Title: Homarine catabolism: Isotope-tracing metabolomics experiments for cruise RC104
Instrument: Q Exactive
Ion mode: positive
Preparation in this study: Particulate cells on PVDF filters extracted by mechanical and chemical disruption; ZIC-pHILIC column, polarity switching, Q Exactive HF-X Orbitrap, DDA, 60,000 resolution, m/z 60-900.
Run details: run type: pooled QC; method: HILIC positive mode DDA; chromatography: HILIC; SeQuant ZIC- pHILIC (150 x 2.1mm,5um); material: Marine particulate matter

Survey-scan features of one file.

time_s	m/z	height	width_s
160	183.113	6.5e3	31
161	225.160	3.5e4	35
161	165.068	1.9e4	46
161	215.088	7.7e3	24
163	210.134	2.4e4	41
163	228.144	1.6e4	46
163	131.043	7.1e3	75
163	193.107	6.9e3	38
164	144.928	3.6e4	182
164	175.097	3.0e4	47
164	89.072	2.3e4	35
164	184.889	1.4e4	128
164	158.986	1.1e4	43
165	165.040	1.2e4	19
165	182.165	7.6e3	26
167	99.056	2.6e4	47
167	79.022	2.3e4	31
167	157.170	1.3e4	75
167	113.071	1.3e4	34
167	143.049	7.5e3	103
167	146.060	6.5e3	31
168	98.097	4.9e4	46
168	167.082	8.3e3	34
168	96.064	7.5e3	16
168	183.102	7.3e3	41
170	182.024	9.2e3	32
170	215.088	8.5e3	33
170	194.093	8.3e3	34
171	84.058	3.7e4	192
171	188.958	6.6e3	24
174	124.097	1.8e4	28
174	127.050	1.0e4	43
176	168.946	8.1e3	130
177	185.103	1.6e4	25
177	167.093	1.3e4	30
177	149.071	1.0e4	46
177	269.063	6.5e3	40
179	114.067	6.7e3	58
180	166.098	2.1e4	34
183	153.066	7.0e3	62
